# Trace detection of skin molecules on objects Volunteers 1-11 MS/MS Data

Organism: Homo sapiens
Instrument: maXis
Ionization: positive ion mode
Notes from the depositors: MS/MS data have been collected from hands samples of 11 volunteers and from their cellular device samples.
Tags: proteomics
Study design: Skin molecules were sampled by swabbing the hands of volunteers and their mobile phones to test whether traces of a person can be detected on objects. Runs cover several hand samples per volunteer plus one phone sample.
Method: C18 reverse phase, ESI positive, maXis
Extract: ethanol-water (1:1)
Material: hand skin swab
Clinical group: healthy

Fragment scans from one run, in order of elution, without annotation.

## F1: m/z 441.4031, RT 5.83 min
LARGE (> 20 %) | 172.9435 207.0713 208.9617 221.9899 266.1179 313.2070 322.3106 323.3137 326.3990 406.1776 417.2347 418.2387 439.2607 441.4066

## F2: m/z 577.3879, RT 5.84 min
LARGE (> 20 %) | 170.9718 263.1202 321.0101 331.1883 419.2440 575.2147 577.3915
SMALL (≤ 20 %) | 325.1462 361.2758 398.2368 421.2786 567.3237 570.3311 575.3687

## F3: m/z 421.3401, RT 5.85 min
LARGE (> 20 %) | 421.3388
SMALL (≤ 20 %) | 126.0508 283.1796 296.2943 297.2931 310.2616 311.1942 318.2801 363.3363 363.3883 364.3379 401.1586 410.1917 413.2750

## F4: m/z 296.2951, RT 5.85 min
LARGE (> 20 %) | 294.2047 296.2974
SMALL (≤ 20 %) | 93.0872 145.1246 163.1472 175.0238 187.1435 215.2120 219.2043 225.1779 227.7458 236.2306 278.8985 293.2207

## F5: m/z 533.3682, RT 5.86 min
LARGE (> 20 %) | 533.3630
SMALL (≤ 20 %) | 129.0995 132.0562 143.1095 205.0898 377.2078 430.1958 485.5688 505.2315 515.5523 522.2576 524.0271 530.3106 531.3306

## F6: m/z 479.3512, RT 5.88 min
LARGE (> 20 %) | 296.2929 297.3001 479.3474
SMALL (≤ 20 %) | 120.0114 195.1698 326.1619 387.1528 393.3889 405.1599 405.2161 428.3209 453.1792 476.5218 477.2779

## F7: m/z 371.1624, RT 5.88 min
LARGE (> 20 %) | 129.0565 201.0443 228.1663 268.2644 282.2762 355.2301 369.2543 369.3510 371.1636
SMALL (≤ 20 %) | 101.0604 130.0617 162.0365 228.0431 247.1789

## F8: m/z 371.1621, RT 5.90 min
LARGE (> 20 %) | 371.1628
SMALL (≤ 20 %) | 101.0602 109.1067 111.0452 191.1780 205.1096 259.1077 268.2643 270.2704 281.2549 304.8933 327.2113 328.1978 346.2113

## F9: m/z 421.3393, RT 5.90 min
LARGE (> 20 %) | 93.0699 204.0910 250.2306 263.0798 309.1204 319.2775 324.6942 339.2353 339.2793 363.3388 364.3302 385.1365 419.2151 421.3402

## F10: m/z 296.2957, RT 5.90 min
LARGE (> 20 %) | 98.9883 116.1086 119.0871 121.1032 185.1191 185.2030 235.1281 237.1667 257.2574 277.1866 296.2964
SMALL (≤ 20 %) | 109.1025 193.0471 241.2455

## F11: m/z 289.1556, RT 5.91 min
LARGE (> 20 %) | 113.0627 233.0907 237.0258 251.1028 255.8461 277.1587 287.1998 289.1513
SMALL (≤ 20 %) | 140.1037 176.1121 232.2368 261.7814 262.7477 286.0751

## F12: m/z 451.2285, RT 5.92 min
LARGE (> 20 %) | 451.2312
SMALL (≤ 20 %) | 111.0808 126.0242 309.2393 338.2699 371.1591 387.1509 402.6815 409.2413 410.1717 431.1819 448.1713 449.2271 449.2947
